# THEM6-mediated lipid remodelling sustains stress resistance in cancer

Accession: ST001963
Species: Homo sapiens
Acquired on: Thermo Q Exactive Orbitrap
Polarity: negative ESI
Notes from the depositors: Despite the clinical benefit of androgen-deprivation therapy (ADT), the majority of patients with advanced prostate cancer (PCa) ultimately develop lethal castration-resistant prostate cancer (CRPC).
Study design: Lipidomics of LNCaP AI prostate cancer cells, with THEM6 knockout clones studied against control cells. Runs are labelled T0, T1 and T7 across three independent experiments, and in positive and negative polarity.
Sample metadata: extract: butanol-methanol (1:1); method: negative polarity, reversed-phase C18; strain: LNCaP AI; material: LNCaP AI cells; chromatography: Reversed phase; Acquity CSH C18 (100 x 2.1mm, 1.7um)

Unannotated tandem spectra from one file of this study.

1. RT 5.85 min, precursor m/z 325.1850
325.1846:100;183.0125:3;240.7839:1;77.9612:1;133.0465:1;122.0075:1;86.1071:1;143.8944:1;108.8787:1

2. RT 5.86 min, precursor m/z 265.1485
265.1480:100;96.9601:29

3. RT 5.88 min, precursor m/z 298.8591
187.8110:100;214.0874:94;177.9103:84;60.9480:78;62.9347:70

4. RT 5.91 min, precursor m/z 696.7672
526.7444:100;544.7538:78;238.1748:75;578.7842:65;347.2426:65;172.2047:62;464.7899:61;291.1321:59;173.0078:55;70.8890:54

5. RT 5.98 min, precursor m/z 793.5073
279.2331:100;303.2335:72;793.5038:13;644.5402:11;603.0966:10;146.0311:9;761.8805:9;225.2793:8;534.1583:8;64.9568:8

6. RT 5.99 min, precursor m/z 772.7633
442.8085:100;460.8174:59;478.8279:36;376.8246:17;424.7965:17;215.0892:15;253.9083:15

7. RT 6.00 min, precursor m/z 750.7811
456.8477:100;420.8246:59;438.8353:54;194.9465:23;216.9278:23;96.9694:21;176.9363:16;318.8788:13;377.1946:11;336.8856:10

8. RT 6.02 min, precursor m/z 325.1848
325.1845:100;183.0119:4;91.3164:3;102.4491:1

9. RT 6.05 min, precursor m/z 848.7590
456.8488:100;194.9465:41;96.9694:39;438.8333:38;518.6237:29;228.1780:27;348.0104:26;213.0190:26;606.3867:25;240.8591:25

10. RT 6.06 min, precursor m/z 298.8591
256.9849:100;250.0576:94;94.9968:70

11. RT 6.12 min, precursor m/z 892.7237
544.7555:100;562.7720:71;854.3055:70;461.7994:67;448.9618:61

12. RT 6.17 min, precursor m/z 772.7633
460.8202:100;442.8059:95;478.8260:64;96.9696:31;424.7930:29;194.9460:24;176.9350:23;657.9429:21;558.8007:19;184.9490:17

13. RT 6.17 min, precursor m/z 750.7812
456.8476:100;96.9697:47;438.8353:44;420.8265:35;194.9472:17;176.9361:14;216.9292:13;318.8769:11;402.8141:11;339.6533:10

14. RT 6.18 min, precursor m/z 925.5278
171.0065:100;279.2325:63;78.9586:48;925.5284:20;281.2484:17;152.9952:17;415.9330:11;198.9182:11;198.8985:10;202.8347:10

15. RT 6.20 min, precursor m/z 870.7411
460.8141:100;478.8259:95;576.7976:74;96.9698:72;472.8367:66;299.9926:63;183.1061:54;78.9580:49

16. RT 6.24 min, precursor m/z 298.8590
295.0152:100;97.0785:93

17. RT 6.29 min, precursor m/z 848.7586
456.8459:100;62.0854:49;565.8212:47;402.3495:46;153.8848:41

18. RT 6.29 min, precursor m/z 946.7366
456.8465:100;554.8251:95;448.1936:22

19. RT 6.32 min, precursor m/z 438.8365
96.9696:100;300.8668:47;78.9586:35;264.2266:27;320.7831:26;431.4078:25

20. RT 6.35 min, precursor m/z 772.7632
442.8073:100;478.8268:97;460.8175:46;176.9365:30;424.7964:29;96.9696:27;463.7766:26;680.0169:25;351.9165:25;364.8509:25

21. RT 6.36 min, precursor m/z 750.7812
456.8491:100;420.8253:50;96.9694:44;194.9464:22;318.8778:15;216.9282:15;438.8357:14;641.2896:14;220.1927:11

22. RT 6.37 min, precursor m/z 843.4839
281.2489:100;253.2182:100;745.5001:37;96.9599:31;96.9698:9;535.5448:8;343.1770:7;375.4292:7;354.1139:7;309.9939:6

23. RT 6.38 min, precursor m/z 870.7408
96.9695:100;478.8283:66;442.8056:59;365.0013:51;78.9589:41

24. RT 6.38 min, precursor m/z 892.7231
598.7851:100;96.9698:88;842.4672:73;480.2200:72;314.9665:71;431.0017:65;73.9462:51

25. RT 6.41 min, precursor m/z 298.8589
50.8031:100;263.9986:94;130.3680:93;142.5549:93;80.4931:87;85.7488:86

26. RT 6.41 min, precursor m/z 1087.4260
216.9284:100;198.9179:56;96.9695:29;78.9587:24;314.9059:17;506.1936:5

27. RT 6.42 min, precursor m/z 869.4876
96.9695:100;78.9587:23;176.9359:12;771.5108:8;194.9461:3;659.5139:3;817.6098:2;384.1400:2;634.6509:2;102.9958:2

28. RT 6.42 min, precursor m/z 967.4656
96.9697:100;771.5071:33;78.9588:27;659.5144:15;176.9360:7;194.9460:7;299.7758:4;541.2297:4;340.6881:3;485.8200:3

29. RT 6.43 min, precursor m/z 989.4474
216.9286:100;198.9181:57;96.9696:52;78.9588:15;966.6955:4;518.1125:4;189.1548:3;386.1507:3;104.0268:3;554.8875:3

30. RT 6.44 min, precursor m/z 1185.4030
216.9288:100;198.9181:48;96.9698:22;891.4699:9;774.5380:8;194.9466:8;852.9390:7;1096.1323:7;631.5829:6;134.8893:6

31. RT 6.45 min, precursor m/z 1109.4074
300.8663:100;318.8775:87;336.8880:81;216.9284:44;96.9698:37;198.9186:19;78.9588:18;305.0790:12;1096.5168:12;105.9525:10

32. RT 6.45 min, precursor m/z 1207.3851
336.8879:100;318.8766:99;300.8660:95;216.9286:54;96.9695:24;198.9186:20;655.6578:13;1025.2090:13;151.1335:12;133.0928:11

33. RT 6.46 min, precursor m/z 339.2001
339.2000:100;54.8938:3;79.0026:3;85.9479:3;101.9482:2;58.9400:2

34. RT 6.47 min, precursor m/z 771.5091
96.9696:100;78.9587:30;659.5145:8;168.0434:3

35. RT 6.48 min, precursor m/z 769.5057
305.2490:100;253.2167:90;255.2325:81;769.5079:59;303.2325:55;279.2330:47;281.2476:18;473.7942:16;277.2173:13;423.1222:13

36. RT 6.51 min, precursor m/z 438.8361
96.9696:100;352.0949:28;160.1051:27;310.2426:27;300.8700:27;420.0690:27;167.1576:24;142.1120:23;180.9058:23;79.0088:22

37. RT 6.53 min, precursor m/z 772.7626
96.9696:100;281.2480:69;254.2207:62;280.2365:60;279.2329:59;442.8086:58;282.2520:56;253.2169:54;307.2640:53;308.2672:50

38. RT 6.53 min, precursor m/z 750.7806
456.8475:100;420.8263:58;438.8353:38;96.9697:21;194.9465:19;318.8752:14;216.9282:13;402.8138:10;147.8546:10;94.0966:9

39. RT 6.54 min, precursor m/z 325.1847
325.1847:100;183.0124:2;289.0455:1;315.3887:1;243.2959:1;111.0729:1;105.0581:1;53.9553:1

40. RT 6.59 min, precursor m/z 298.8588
91.3164:100;111.2755:28;54.4128:25;90.8488:24;50.4769:23

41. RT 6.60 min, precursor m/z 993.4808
96.9696:100;797.5251:38;78.9588:35;685.5292:16;194.9469:15;176.9364:8;216.9289:5;370.0445:4;677.5245:4;90.8656:3

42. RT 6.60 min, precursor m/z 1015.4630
216.9289:100;198.9181:77;96.9696:58;78.9587:20;176.9358:5;421.2321:5;136.8945:5;727.4274:4

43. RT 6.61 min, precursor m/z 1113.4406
216.9286:100;198.9184:66;96.9697:37;78.9588:17;314.9047:7;296.8964:4;637.2953:3;270.7692:3

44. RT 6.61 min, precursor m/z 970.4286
96.9697:100;176.9362:22;194.9463:22;782.3262:13;318.0385:12;673.4683:12;78.9587:11;250.2609:11;770.2172:11;188.8260:9

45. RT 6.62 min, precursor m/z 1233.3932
318.8773:100;300.8663:90;336.8878:83;216.9280:15;96.9695:13;658.6335:10;430.8391:9;1188.1775:9;1113.6903:9;179.9645:8

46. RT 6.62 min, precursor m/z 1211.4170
216.9285:100;198.9183:61;96.9697:35;314.9060:18;1169.6743:12;589.0403:9;452.9301:9;279.1167:8;159.0528:7

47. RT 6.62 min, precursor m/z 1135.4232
300.8660:100;318.8769:87;336.8870:46;216.9286:35;96.9699:31;198.9168:12;598.8969:9;535.0421:9;346.1180:9;261.2449:9

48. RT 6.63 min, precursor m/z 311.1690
311.1690:100;183.0123:3;100.0988:1;92.0527:1

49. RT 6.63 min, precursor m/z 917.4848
198.9181:100;216.9286:71;96.9696:54;78.9587:34;901.2423:12;165.0839:9;253.9474:9;94.9590:9;356.7466:9;76.0115:8

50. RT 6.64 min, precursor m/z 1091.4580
96.9694:100;797.5217:70;78.9587:23;176.9361:19;579.1938:17;152.9514:16;291.1557:15;141.9940:15;222.1311:14

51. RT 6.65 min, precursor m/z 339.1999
339.2002:100;337.3462:4;122.1130:3

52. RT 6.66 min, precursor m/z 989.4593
281.2486:100;279.2329:98;771.5193:93;736.8214:13;979.9492:11;643.8967:11;354.1970:10;127.8615:10;456.7482:10;160.0252:9

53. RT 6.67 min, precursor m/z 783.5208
281.2492:100;291.2332:64;267.2337:21;305.2491:18;579.1446:13;385.1054:12;684.0930:11;302.7158:11;607.5820:11;505.2142:11

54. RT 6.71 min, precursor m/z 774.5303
282.2504:100;281.2447:99;280.2367:95;283.2548:60;279.2329:58;774.5301:25;284.2588:17;301.2319:14;67.0172:13

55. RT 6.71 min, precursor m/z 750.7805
456.8450:100;420.8253:54;438.8335:37;253.2173:32;228.2041:30;227.2026:15;254.2206:14;690.5066:14;176.9357:11;605.1699:10

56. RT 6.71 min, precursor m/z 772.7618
279.2333:100;281.2488:92;280.2367:75;282.2524:72;253.2179:7;254.2219:6;308.2660:5;307.2647:5;152.9958:5;442.8058:4

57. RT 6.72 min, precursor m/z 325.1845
325.1845:100;105.0494:1;59.0076:1;65.0710:1

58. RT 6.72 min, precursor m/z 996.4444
96.9696:100;194.9459:51;78.9589:31;176.9365:17;520.3894:9;651.1140:9;170.0579:8;143.1865:7

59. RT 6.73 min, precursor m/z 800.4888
96.9697:100;78.9588:24;194.9463:4;55.9194:3

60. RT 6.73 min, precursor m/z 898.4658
96.9696:100;78.9586:19;176.9361:19;194.9467:10;815.0002:7;381.7107:5;94.0062:5;194.9907:5;452.5206:5;275.8740:5

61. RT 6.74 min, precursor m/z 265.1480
265.1482:100;96.9601:26;255.9601:1;206.1657:1

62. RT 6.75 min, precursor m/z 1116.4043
216.9290:100;198.9182:36;96.9695:18;78.9590:10;828.2412:9

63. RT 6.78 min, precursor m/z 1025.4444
807.5092:100;241.0117:15;540.1413:12;255.2321:12;253.2175:11;152.9955:10;487.7137:10;456.2109:9;163.0279:9;72.9750:7

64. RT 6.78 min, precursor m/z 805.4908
255.2328:100;152.9959:37;805.4860:33;253.2169:32;96.9694:13;389.2071:11;391.2263:11;591.7105:10;382.0739:9;456.2543:9

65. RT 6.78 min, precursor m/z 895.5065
96.9696:100;307.2645:55;797.5424:45;279.2325:25;96.9600:22;281.2487:21;305.2487:15;159.0736:13;331.8225:11

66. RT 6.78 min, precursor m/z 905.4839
807.5077:100;255.2332:20;253.2170:17;96.9601:15;315.2383:13;194.9478:11;73.0428:10;157.1410:10

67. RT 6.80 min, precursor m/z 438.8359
96.9695:100;78.9591:28;300.8643:22;318.8761:20;348.0287:18;400.2278:17

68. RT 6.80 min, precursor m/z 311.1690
311.1691:100;183.0127:1;269.0614:1;69.0847:1

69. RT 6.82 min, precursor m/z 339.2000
339.2002:100;268.3223:4;177.9202:3;183.0127:3;248.2215:3;71.0142:3;87.0330:3;171.1530:3;63.9795:2;84.0067:2

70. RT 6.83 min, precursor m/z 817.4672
281.2490:100;719.4891:37;227.2019:36;96.9602:12;282.2512:3;152.9957:3;425.0016:3;106.8748:3;109.9445:2

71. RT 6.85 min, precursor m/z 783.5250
291.2332:100;281.2490:80;255.2338:53;152.9960:40;267.2324:14;256.2379:14;303.2324:14;325.0681:12;780.4899:12;714.7784:12

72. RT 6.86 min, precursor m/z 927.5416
281.2490:100;171.0065:86;78.9587:36;152.9959:29;699.5021:24;417.2414:12;96.9695:11;927.5359:9;477.7804:6;478.2715:6

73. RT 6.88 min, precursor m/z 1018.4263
216.9282:100;198.9178:70;96.9696:51;78.9589:14;755.0416:9;176.9371:8;172.0472:7;163.0442:6;76.0028:6

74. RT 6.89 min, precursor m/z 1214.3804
216.9281:100;198.9176:43;96.9698:38;849.9875:14;194.9467:13;314.9037:12;684.9025:11;525.3567:11;708.2201:11;248.9323:10

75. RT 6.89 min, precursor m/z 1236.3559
318.8761:100;336.8889:94;300.8655:84;216.9288:45;96.9695:21;198.9185:14;540.3735:13;141.9296:13;355.1599:12;200.0341:12

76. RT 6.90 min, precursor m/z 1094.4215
96.9696:100;800.4861:63;78.9587:31;194.9462:28;176.9357:25;393.8730:17;137.9868:13;84.0833:13;140.1633:13

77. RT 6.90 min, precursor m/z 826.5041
96.9696:100;78.9589:29;422.9361:10;629.5002:8;807.8723:8;580.2413:8;70.9422:7

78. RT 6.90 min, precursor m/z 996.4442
96.9696:100;194.9467:31;176.9363:27;78.9586:27;800.4871:13;340.8313:3;241.9940:3;191.0642:3;111.0284:3;212.8298:3

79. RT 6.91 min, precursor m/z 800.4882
96.9696:100;78.9589:28;281.2480:7;253.2180:4;306.2537:3;305.2480:3;282.2534:3;307.2588:3;668.7596:2

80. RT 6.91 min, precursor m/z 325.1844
325.1845:100;183.0116:2;321.0775:1

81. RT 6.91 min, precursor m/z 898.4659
96.9696:100;78.9587:20;176.9368:20;194.9462:16;383.2323:3;358.7433:3;299.0055:3;531.9308:3;212.0750:2;268.9743:2

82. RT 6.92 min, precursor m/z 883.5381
883.5416:100;241.0128:37;281.2462:32;152.9954:25;163.9532:18;175.0632:17;223.0004:17;111.1186:17

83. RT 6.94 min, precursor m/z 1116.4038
216.9290:100;198.9179:39;96.9697:16;78.9586:13;466.5226:9;736.0473:9;194.9466:8;146.1455:8;309.2226:8

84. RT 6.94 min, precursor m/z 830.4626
255.2325:100;645.4507:48;391.2242:27;152.9953:26;253.2170:17;732.4895:17;409.2374:15;315.3798:11;138.9680:10

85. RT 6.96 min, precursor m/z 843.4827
281.2487:100;253.2174:55;745.5054:49;96.9601:14;152.9957:4;832.3524:3;481.0875:3;245.0648:3;257.7664:2

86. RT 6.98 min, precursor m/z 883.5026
96.9696:100;78.9588:27;785.5201:11;673.5294:7;176.9358:5;194.9472:5;281.2472:4;305.7105:4;279.2325:4;241.0114:4

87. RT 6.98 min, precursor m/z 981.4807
96.9696:100;785.5239:33;78.9587:22;176.9360:9;673.5295:9;905.8497:6;332.3617:6;741.4363:6;194.9467:6;917.9376:5

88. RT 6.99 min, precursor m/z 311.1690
311.1689:100;183.0123:2;225.9071:1;100.8978:1;67.0416:1;52.9753:1;52.0226:1

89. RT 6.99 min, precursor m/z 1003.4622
216.9286:100;198.9184:86;96.9698:59;78.9588:29;462.3605:11;508.3740:10;405.1295:9;867.0476:9;317.3138:9;135.8308:8

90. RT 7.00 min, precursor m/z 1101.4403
216.9283:100;198.9180:46;96.9697:35;78.9587:22;314.9066:8;622.1036:7;489.9780:7;579.8762:7;394.0493:6;590.7751:6

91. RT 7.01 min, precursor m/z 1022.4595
96.9697:100;78.9589:27;176.9361:19;194.9467:17;826.5042:14;540.7491:5;398.8821:4;733.2123:4;489.9007:4;699.4355:4

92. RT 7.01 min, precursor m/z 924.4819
96.9696:100;78.9587:24;176.9362:22;194.9463:12;675.2420:4;182.8670:3;465.1595:3;137.8423:3;341.2523:3;863.8862:3

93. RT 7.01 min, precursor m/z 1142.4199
216.9289:100;198.9183:55;96.9695:33;314.9063:20;194.9464:10;796.3302:7;389.0207:6;190.9135:6;153.9225:5;290.2340:5

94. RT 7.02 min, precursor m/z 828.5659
828.5671:100;241.2173:95;288.2930:85;241.0120:53;96.9696:31;78.9587:22;152.9958:19;377.2100:17;223.0017:16;297.0365:6

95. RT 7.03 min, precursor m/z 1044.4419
216.9284:100;198.9188:83;96.9695:54;78.9588:14;284.2418:10;663.1467:9;427.1983:9

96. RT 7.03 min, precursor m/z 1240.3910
216.9287:100;198.9183:24;96.9695:20;176.9358:16;953.0062:13;314.9071:13;622.3063:12;598.9335:12;108.9664:10

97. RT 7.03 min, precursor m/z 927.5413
281.2490:100;171.0063:99;78.9587:66;96.9696:54;152.9963:51;927.5420:26;699.5035:16;805.0848:16;417.2424:15;506.5706:15

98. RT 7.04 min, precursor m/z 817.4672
96.9696:100;253.2180:91;255.2325:84;719.4899:61;78.9588:18;96.9600:13;479.3187:9;333.3111:9;168.0438:9;406.9641:8

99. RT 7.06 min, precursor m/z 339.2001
339.2002:100;191.1661:3;104.0381:2

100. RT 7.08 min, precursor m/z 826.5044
96.9696:100;78.9587:42;336.8877:6;356.7701:6;449.9533:6;269.0112:5;728.3071:5;593.7258:5
